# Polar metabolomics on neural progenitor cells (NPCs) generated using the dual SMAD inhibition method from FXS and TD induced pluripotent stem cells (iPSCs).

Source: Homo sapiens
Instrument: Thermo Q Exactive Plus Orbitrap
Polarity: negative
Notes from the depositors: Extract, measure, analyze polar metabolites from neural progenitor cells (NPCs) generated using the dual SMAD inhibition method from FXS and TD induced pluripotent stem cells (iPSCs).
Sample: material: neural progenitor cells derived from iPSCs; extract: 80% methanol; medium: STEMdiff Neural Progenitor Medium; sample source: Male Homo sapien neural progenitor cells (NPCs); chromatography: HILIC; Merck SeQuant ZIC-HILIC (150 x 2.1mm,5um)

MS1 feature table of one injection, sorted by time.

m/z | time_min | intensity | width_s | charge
479.871 | 9.41 | 1.6e5 | 17 | -
170.996 | 9.41 | 1.5e5 | 14 | -
455.926 | 9.41 | 1.3e5 | 13 | -
500.931 | 9.41 | 3.8e5 | 10 | 1
96.959 | 9.43 | 5.2e5 | 7 | -
96.977 | 9.43 | 5.0e5 | 6 | -
357.948 | 9.43 | 3.5e5 | 11 | -
574.962 | 9.43 | 3.0e5 | 7 | -
672.939 | 9.43 | 2.9e5 | 8 | -
335.966 | 9.44 | 5.8e5 | 9 | -
96.937 | 9.45 | 8.6e5 | 13 | -
97.972 | 9.45 | 5.5e5 | 14 | -
194.858 | 9.45 | 3.5e5 | 7 | -
402.995 | 9.45 | 2.6e5 | 10 | -
441.929 | 9.45 | 1.3e5 | 7 | -
629.897 | 9.46 | 1.3e5 | 14 | -
455.912 | 9.46 | 1.3e5 | 14 | 1
120.019 | 9.48 | 9.3e5 | 6 | -
236.903 | 9.48 | 8.0e5 | 10 | -
161.082 | 9.48 | 7.7e5 | 4 | -
160.062 | 9.48 | 7.2e5 | 6 | -
137.046 | 9.48 | 7.2e5 | 4 | -
433.943 | 9.48 | 6.9e5 | 8 | -
531.920 | 9.48 | 6.4e5 | 10 | -
200.057 | 9.48 | 5.9e5 | 6 | -
151.061 | 9.48 | 5.8e5 | 4 | -
141.030 | 9.48 | 4.6e5 | 4 | -
257.045 | 9.48 | 4.3e5 | 6 | -
224.094 | 9.48 | 3.4e5 | 6 | -
280.036 | 9.48 | 3.3e5 | 13 | -
267.100 | 9.48 | 3.1e5 | 4 | -
475.990 | 9.48 | 2.3e5 | 11 | -
220.084 | 9.48 | 1.9e5 | 4 | -
308.058 | 9.48 | 1.8e5 | 16 | -
224.057 | 9.48 | 1.7e5 | 4 | -
432.856 | 9.48 | 1.7e5 | 10 | -
240.100 | 9.48 | 1.6e5 | 4 | -
292.132 | 9.48 | 1.6e5 | 4 | -
221.068 | 9.48 | 1.6e5 | 6 | -
359.912 | 9.48 | 1.5e5 | 11 | -
236.079 | 9.48 | 1.5e5 | 4 | -
229.109 | 9.48 | 1.4e5 | 4 | -
248.115 | 9.48 | 1.4e5 | 6 | -
274.913 | 9.48 | 1.3e5 | 6 | -
306.111 | 9.48 | 1.3e5 | 4 | -
261.039 | 9.48 | 1.3e5 | 4 | -
294.928 | 9.50 | 6.8e5 | 9 | -
193.630 | 9.50 | 2.6e5 | 11 | -
202.932 | 9.50 | 1.9e5 | 7 | -
404.054 | 9.50 | 1.6e5 | 17 | -
397.890 | 9.51 | 3.4e5 | 14 | -
378.013 | 9.51 | 1.4e5 | 13 | -
316.869 | 9.53 | 6.6e5 | 13 | -
412.870 | 9.53 | 5.4e5 | 26 | -
97.434 | 9.53 | 3.9e5 | 11 | -
96.506 | 9.53 | 3.9e5 | 10 | -
513.823 | 9.53 | 3.6e5 | 15 | -
198.917 | 9.53 | 2.8e5 | 21 | -
196.275 | 9.53 | 2.3e5 | 14 | -
176.919 | 9.53 | 2.0e5 | 7 | -
314.893 | 9.53 | 1.7e5 | 11 | -
241.012 | 9.53 | 1.4e5 | 9 | -
546.318 | 9.53 | 1.3e5 | 4 | -
488.878 | 9.53 | 4.6e5 | 14 | -
555.866 | 9.53 | 3.3e5 | 13 | -
586.855 | 9.53 | 1.7e5 | 11 | -
335.880 | 9.53 | 1.4e5 | 28 | -
634.746 | 9.55 | 3.2e5 | 10 | 1
293.928 | 9.55 | 1.9e5 | 4 | -
176.860 | 9.55 | 1.9e5 | 10 | -
300.909 | 9.55 | 1.6e5 | 13 | -
364.065 | 9.55 | 1.4e5 | 16 | -
508.319 | 9.55 | 1.3e5 | 4 | -
514.825 | 9.55 | 3.0e5 | 13 | -
298.859 | 9.55 | 2.5e5 | 14 | -
478.922 | 9.55 | 2.3e5 | 11 | 1
618.786 | 9.55 | 1.3e5 | 11 | -
357.000 | 9.57 | 1.0e6 | 17 | 1
333.060 | 9.57 | 1.0e6 | 11 | -
96.978 | 9.57 | 9.3e5 | 4 | -
228.089 | 9.57 | 6.6e5 | 3 | -
610.801 | 9.57 | 6.5e5 | 14 | 1
174.078 | 9.57 | 4.0e5 | 6 | -
203.057 | 9.57 | 3.7e5 | 7 | -
218.068 | 9.57 | 3.1e5 | 6 | -
133.028 | 9.57 | 2.9e5 | 7 | -
176.082 | 9.57 | 2.6e5 | 6 | -
554.780 | 9.57 | 2.1e5 | 17 | -
266.088 | 9.57 | 2.1e5 | 20 | -
242.068 | 9.57 | 1.8e5 | 4 | -
207.052 | 9.57 | 1.7e5 | 6 | -
256.096 | 9.57 | 1.7e5 | 4 | -
199.098 | 9.57 | 1.6e5 | 6 | -
245.079 | 9.57 | 1.6e5 | 4 | -
280.095 | 9.57 | 1.4e5 | 4 | -
296.127 | 9.57 | 1.4e5 | 4 | -
164.071 | 9.57 | 1.2e5 | 6 | -
426.819 | 9.60 | 1.5e5 | 11 | -
652.757 | 9.60 | 1.9e5 | 18 | -
480.983 | 9.62 | 1.1e6 | 13 | 1
496.864 | 9.62 | 1.8e5 | 17 | -
126.018 | 9.62 | 1.7e5 | 37 | -
122.071 | 9.62 | 1.7e5 | 6 | -
113.023 | 9.62 | 1.5e5 | 11 | -
132.271 | 9.62 | 1.3e5 | 6 | -
99.055 | 9.62 | 1.3e5 | 7 | -
233.068 | 9.62 | 1.3e5 | 6 | -
127.014 | 9.62 | 1.2e5 | 9 | -
274.026 | 9.62 | 7.9e5 | 7 | -
210.007 | 9.64 | 1.1e6 | 10 | -
319.037 | 9.64 | 6.9e5 | 11 | 1
71.012 | 9.64 | 6.8e5 | 11 | -
237.981 | 9.64 | 6.7e5 | 7 | -
436.828 | 9.64 | 5.9e5 | 19 | -
277.033 | 9.64 | 3.8e5 | 11 | -
230.991 | 9.64 | 3.7e5 | 13 | -
96.938 | 9.64 | 3.4e5 | 9 | -
99.007 | 9.64 | 2.5e5 | 18 | -
98.965 | 9.64 | 1.9e5 | 41 | -
133.762 | 9.64 | 1.5e5 | 7 | -
374.957 | 9.65 | 1.5e5 | 14 | -
317.058 | 9.67 | 7.4e5 | 10 | 1
72.992 | 9.67 | 4.1e5 | 16 | -
534.805 | 9.67 | 3.5e5 | 18 | -
276.980 | 9.67 | 3.1e5 | 10 | -
96.980 | 9.67 | 2.8e5 | 7 | -
122.032 | 9.67 | 2.0e5 | 10 | -
349.022 | 9.67 | 2.0e5 | 19 | -
510.862 | 9.67 | 1.6e5 | 20 | -
472.934 | 9.67 | 1.5e5 | 14 | -
330.880 | 9.67 | 1.2e5 | 27 | -
212.075 | 9.69 | 2.0e5 | 10 | -
133.023 | 9.69 | 1.2e5 | 7 | -
96.972 | 9.71 | 8.1e5 | 18 | -
266.968 | 9.71 | 7.0e5 | 11 | -
96.965 | 9.71 | 4.7e5 | 6 | -
96.976 | 9.71 | 2.8e5 | 14 | -
165.018 | 9.71 | 2.8e5 | 11 | -
232.990 | 9.71 | 1.8e5 | 7 | -
415.035 | 9.71 | 1.5e5 | 10 | -
244.059 | 9.71 | 1.4e5 | 13 | -
413.871 | 9.71 | 1.3e5 | 18 | -
103.998 | 9.71 | 1.3e5 | 7 | -
136.961 | 9.71 | 1.3e5 | 7 | -
412.883 | 9.74 | 9.1e5 | 22 | -
387.118 | 9.74 | 4.6e5 | 10 | 1
265.148 | 9.74 | 2.6e5 | 37 | -
182.963 | 9.74 | 1.4e5 | 48 | -
106.048 | 9.74 | 1.3e5 | 6 | -
290.037 | 9.74 | 1.3e5 | 13 | -
137.035 | 9.76 | 8.5e5 | 10 | -
117.020 | 9.76 | 5.1e5 | 10 | -
147.030 | 9.76 | 5.0e5 | 10 | -
169.051 | 9.76 | 3.7e5 | 10 | -
156.056 | 9.76 | 3.5e5 | 13 | -
142.040 | 9.76 | 3.4e5 | 11 | -
203.057 | 9.76 | 3.4e5 | 11 | -
118.003 | 9.76 | 3.2e5 | 10 | -
176.082 | 9.76 | 2.7e5 | 13 | -
153.030 | 9.76 | 2.6e5 | 13 | -
212.057 | 9.76 | 2.4e5 | 10 | -
215.093 | 9.76 | 2.3e5 | 11 | -
311.169 | 9.76 | 2.3e5 | 50 | -
182.046 | 9.76 | 2.3e5 | 9 | -
207.088 | 9.76 | 2.2e5 | 13 | -
189.041 | 9.76 | 2.1e5 | 17 | -
257.079 | 9.76 | 1.9e5 | 13 | -
144.019 | 9.76 | 1.8e5 | 10 | -
119.043 | 9.76 | 1.8e5 | 6 | -
172.070 | 9.76 | 1.8e5 | 9 | -
215.057 | 9.76 | 1.7e5 | 6 | -
122.975 | 9.76 | 1.7e5 | 9 | -
103.039 | 9.76 | 1.7e5 | 9 | -
124.014 | 9.76 | 1.6e5 | 6 | -
206.068 | 9.76 | 1.5e5 | 13 | -
273.111 | 9.76 | 1.3e5 | 20 | -
262.095 | 9.76 | 1.3e5 | 4 | -
185.154 | 9.76 | 1.3e5 | 40 | -
107.060 | 9.76 | 1.3e5 | 9 | -
423.162 | 9.77 | 1.8e5 | 31 | 1
454.839 | 9.77 | 1.3e5 | 13 | -
149.046 | 9.79 | 1.1e6 | 11 | -
172.062 | 9.79 | 1.1e6 | 11 | -
146.035 | 9.79 | 9.6e5 | 10 | -
202.073 | 9.79 | 9.5e5 | 11 | -
138.066 | 9.79 | 8.5e5 | 11 | -
164.046 | 9.79 | 7.9e5 | 11 | -
216.089 | 9.79 | 7.3e5 | 10 | -
150.030 | 9.79 | 6.9e5 | 11 | -
135.055 | 9.79 | 6.4e5 | 13 | -
213.089 | 9.79 | 6.3e5 | 10 | -
188.057 | 9.79 | 5.8e5 | 11 | -
158.046 | 9.79 | 5.8e5 | 11 | -
191.057 | 9.79 | 5.4e5 | 13 | -
161.082 | 9.79 | 5.3e5 | 11 | -
178.061 | 9.79 | 5.2e5 | 11 | -
160.062 | 9.79 | 4.8e5 | 11 | -
203.093 | 9.79 | 4.8e5 | 9 | -
387.010 | 9.79 | 4.7e5 | 10 | 1
193.072 | 9.79 | 4.5e5 | 10 | -
200.094 | 9.79 | 4.3e5 | 11 | -
162.078 | 9.79 | 4.2e5 | 14 | -
212.094 | 9.79 | 3.9e5 | 14 | -
204.089 | 9.79 | 3.8e5 | 13 | -
135.066 | 9.79 | 3.7e5 | 13 | -
172.051 | 9.79 | 3.7e5 | 20 | -
176.057 | 9.79 | 3.7e5 | 13 | -
183.067 | 9.79 | 3.7e5 | 13 | -
176.046 | 9.79 | 3.5e5 | 24 | -
211.073 | 9.79 | 3.3e5 | 11 | -
89.013 | 9.79 | 3.3e5 | 23 | -
162.030 | 9.79 | 3.2e5 | 11 | -
115.014 | 9.79 | 3.1e5 | 30 | -
143.035 | 9.79 | 2.9e5 | 11 | -
185.046 | 9.79 | 2.7e5 | 11 | -
149.035 | 9.79 | 2.7e5 | 13 | -
188.093 | 9.79 | 2.7e5 | 23 | -
155.035 | 9.79 | 2.6e5 | 13 | -
95.060 | 9.79 | 2.6e5 | 89 | -
170.046 | 9.79 | 2.5e5 | 6 | -
218.068 | 9.79 | 2.5e5 | 11 | -
213.078 | 9.79 | 2.5e5 | 13 | -
117.045 | 9.79 | 2.5e5 | 14 | -
97.003 | 9.79 | 2.4e5 | 10 | -
123.030 | 9.79 | 2.4e5 | 14 | -
220.084 | 9.79 | 2.4e5 | 9 | -
147.055 | 9.79 | 2.3e5 | 7 | -
122.071 | 9.79 | 2.3e5 | 11 | -
158.054 | 9.79 | 2.2e5 | 10 | -
108.044 | 9.79 | 2.2e5 | 16 | -
79.029 | 9.79 | 2.1e5 | 10 | -
115.029 | 9.79 | 2.1e5 | 9 | -
434.865 | 9.79 | 2.0e5 | 16 | -
108.032 | 9.79 | 1.9e5 | 9 | -
271.095 | 9.79 | 1.8e5 | 20 | -
192.077 | 9.79 | 1.8e5 | 9 | -
123.038 | 9.79 | 1.8e5 | 10 | -
164.057 | 9.79 | 1.7e5 | 6 | -
217.084 | 9.79 | 1.7e5 | 9 | -
167.045 | 9.79 | 1.7e5 | 7 | -
151.070 | 9.79 | 1.7e5 | 10 | -
160.070 | 9.79 | 1.5e5 | 11 | -
137.054 | 9.79 | 1.5e5 | 21 | -
180.041 | 9.79 | 1.5e5 | 17 | -
235.084 | 9.79 | 1.5e5 | 7 | -
139.014 | 9.79 | 1.5e5 | 11 | -
167.057 | 9.79 | 1.5e5 | 11 | -
149.082 | 9.79 | 1.5e5 | 9 | -
127.014 | 9.79 | 1.5e5 | 17 | -
336.887 | 9.79 | 1.4e5 | 16 | -
194.056 | 9.79 | 1.4e5 | 13 | -
121.003 | 9.79 | 1.4e5 | 9 | -
175.025 | 9.79 | 1.4e5 | 11 | -
285.111 | 9.79 | 1.3e5 | 7 | -
216.052 | 9.79 | 1.2e5 | 7 | -
134.054 | 9.79 | 1.2e5 | 7 | -
80.964 | 9.81 | 5.2e5 | 33 | -
96.972 | 9.81 | 4.4e5 | 10 | -
177.041 | 9.81 | 3.3e5 | 11 | -
325.184 | 9.81 | 2.9e5 | 50 | -
217.073 | 9.81 | 2.8e5 | 11 | -
136.014 | 9.81 | 2.5e5 | 10 | -
148.062 | 9.81 | 2.3e5 | 17 | -
76.003 | 9.81 | 2.3e5 | 29 | -
187.073 | 9.81 | 2.2e5 | 10 | -
219.088 | 9.81 | 2.1e5 | 10 | -
215.068 | 9.81 | 2.1e5 | 10 | -
76.987 | 9.81 | 1.5e5 | 11 | -
168.077 | 9.81 | 1.4e5 | 7 | -
84.044 | 9.81 | 1.3e5 | 13 | -
96.044 | 9.81 | 1.3e5 | 36 | -
474.813 | 9.81 | 1.5e5 | 27 | -
94.003 | 9.83 | 5.5e5 | 13 | -
319.044 | 9.83 | 4.7e5 | 25 | 1
151.061 | 9.83 | 4.3e5 | 21 | -
104.024 | 9.83 | 3.3e5 | 11 | -
84.019 | 9.83 | 3.0e5 | 11 | -
190.061 | 9.83 | 2.8e5 | 11 | -
126.030 | 9.83 | 2.6e5 | 13 | -
130.050 | 9.83 | 1.9e5 | 110 | -
164.071 | 9.83 | 1.7e5 | 23 | -
137.071 | 9.83 | 1.5e5 | 13 | -
187.098 | 9.83 | 1.5e5 | 40 | -
109.003 | 9.83 | 1.5e5 | 11 | -
111.007 | 9.83 | 1.5e5 | 13 | -
279.164 | 9.83 | 1.3e5 | 51 | -
312.978 | 9.86 | 6.9e5 | 10 | 1
311.981 | 9.86 | 1.8e5 | 11 | -
154.086 | 9.86 | 1.3e5 | 19 | -
535.037 | 9.86 | 4.1e5 | 10 | 1
724.914 | 9.88 | 1.5e5 | 16 | -
426.914 | 9.88 | 1.3e5 | 18 | -
422.026 | 9.89 | 4.6e5 | 9 | -
103.039 | 9.90 | 1.6e5 | 34 | -
421.066 | 9.90 | 1.5e5 | 11 | -
88.987 | 9.90 | 1.4e5 | 19 | -
264.474 | 9.91 | 4.8e5 | 12 | -
603.966 | 9.91 | 2.3e5 | 13 | -
517.475 | 9.91 | 1.5e5 | 10 | 2
152.985 | 9.93 | 3.6e5 | 11 | -
392.904 | 9.93 | 2.3e5 | 13 | -
390.955 | 9.93 | 1.8e5 | 19 | -
473.170 | 9.93 | 1.3e5 | 19 | 1
312.464 | 9.93 | 1.3e5 | 10 | -
328.937 | 9.93 | 4.0e5 | 16 | 1
346.948 | 9.93 | 2.4e5 | 18 | -
576.948 | 9.93 | 1.4e5 | 13 | 2
723.913 | 9.95 | 5.1e5 | 17 | -
192.077 | 9.95 | 1.7e5 | 6 | -
516.973 | 9.96 | 4.9e5 | 9 | -
565.956 | 9.96 | 1.6e5 | 14 | -
546.504 | 9.96 | 1.2e5 | 10 | 1
282.020 | 9.98 | 6.9e5 | 11 | 2
123.038 | 9.98 | 1.3e5 | 6 | -
131.043 | 9.98 | 1.3e5 | 20 | -
565.094 | 9.98 | 2.2e5 | 11 | 1
565.084 | 9.98 | 2.0e5 | 10 | -
134.046 | 10.00 | 7.8e5 | 46 | -
170.046 | 10.00 | 1.9e5 | 11 | -
647.917 | 10.00 | 1.4e5 | 20 | -
308.978 | 10.02 | 2.5e5 | 9 | -
182.046 | 10.02 | 1.5e5 | 10 | -
289.116 | 10.05 | 1.0e6 | 10 | 1
272.000 | 10.05 | 2.8e5 | 11 | -
387.093 | 10.05 | 2.3e5 | 9 | -
189.051 | 10.07 | 4.4e5 | 11 | -
176.926 | 10.07 | 1.4e5 | 9 | -
317.099 | 10.07 | 1.3e5 | 11 | -
625.946 | 10.08 | 3.5e5 | 6 | -
394.847 | 10.09 | 1.5e5 | 14 | -
122.032 | 10.09 | 1.5e5 | 19 | -
426.012 | 10.10 | 2.1e5 | 7 | -
314.906 | 10.12 | 7.6e5 | 16 | -
80.964 | 10.12 | 4.1e5 | 7 | -
536.069 | 10.12 | 3.1e5 | 9 | -
314.880 | 10.12 | 2.9e5 | 13 | -
170.996 | 10.12 | 2.2e5 | 80 | -
76.987 | 10.12 | 1.9e5 | 14 | -
126.055 | 10.12 | 1.5e5 | 23 | -
393.008 | 10.12 | 1.5e5 | 22 | -
123.038 | 10.12 | 1.4e5 | 9 | -
132.029 | 10.14 | 9.4e5 | 10 | -
241.012 | 10.14 | 4.5e5 | 9 | 1
168.040 | 10.14 | 2.3e5 | 9 | -
135.019 | 10.14 | 2.1e5 | 21 | -
338.989 | 10.14 | 2.0e5 | 7 | -
172.070 | 10.14 | 1.8e5 | 17 | -
123.066 | 10.14 | 1.5e5 | 7 | -
121.059 | 10.14 | 1.4e5 | 19 | -
139.014 | 10.14 | 1.3e5 | 17 | -
467.045 | 10.14 | 1.3e5 | 7 | -
416.966 | 10.15 | 1.5e5 | 9 | -
357.000 | 10.17 | 1.1e6 | 9 | 1
476.959 | 10.17 | 1.9e5 | 9 | -
113.023 | 10.17 | 1.9e5 | 161 | -
115.029 | 10.17 | 1.8e5 | 9 | -
349.054 | 10.17 | 1.7e5 | 12 | -
144.019 | 10.17 | 1.4e5 | 6 | -
182.057 | 10.17 | 1.4e5 | 19 | -
519.053 | 10.17 | 1.8e5 | 9 | -
436.828 | 10.17 | 1.4e5 | 14 | -
172.051 | 10.19 | 2.6e5 | 9 | -
378.981 | 10.19 | 2.1e5 | 9 | -
194.056 | 10.19 | 1.7e5 | 7 | -
108.032 | 10.19 | 1.4e5 | 10 | -
249.089 | 10.19 | 1.3e5 | 16 | -
545.103 | 10.19 | 2.1e5 | 9 | 1
80.964 | 10.21 | 4.4e5 | 6 | -
212.074 | 10.21 | 1.7e5 | 289 | -
425.081 | 10.22 | 1.1e6 | 12 | 1
102.055 | 10.24 | 2.5e5 | 89 | -
629.276 | 10.26 | 3.1e5 | 14 | -
511.105 | 10.26 | 1.6e5 | 11 | 1
459.066 | 10.27 | 1.5e5 | 10 | -
130.032 | 10.29 | 7.6e5 | 10 | -
146.045 | 10.29 | 7.0e5 | 11 | -
226.035 | 10.29 | 1.8e5 | 11 | -
244.046 | 10.29 | 1.6e5 | 10 | -
221.068 | 10.29 | 1.6e5 | 8 | -
461.028 | 10.29 | 9.5e5 | 13 | 1
607.175 | 10.29 | 9.5e5 | 8 | 1
629.158 | 10.29 | 2.6e5 | 7 | 1
569.239 | 10.29 | 2.6e5 | 13 | 1
543.003 | 10.29 | 1.5e5 | 13 | -
96.008 | 10.31 | 9.8e5 | 16 | -
423.043 | 10.31 | 9.0e5 | 10 | 1
325.065 | 10.31 | 7.7e5 | 10 | 1
615.260 | 10.31 | 2.3e5 | 13 | 1
380.016 | 10.31 | 1.3e5 | 15 | -
540.994 | 10.31 | 1.5e5 | 14 | 1
94.003 | 10.33 | 9.0e5 | 7 | -
521.022 | 10.33 | 3.7e5 | 11 | 1
155.045 | 10.33 | 3.3e5 | 23 | -
187.073 | 10.33 | 2.3e5 | 27 | -
72.992 | 10.33 | 2.3e5 | 14 | -
137.071 | 10.33 | 2.0e5 | 26 | -
172.070 | 10.33 | 1.9e5 | 66 | -
118.997 | 10.33 | 1.6e5 | 10 | -
121.003 | 10.33 | 1.5e5 | 10 | -
156.041 | 10.33 | 1.5e5 | 23 | -
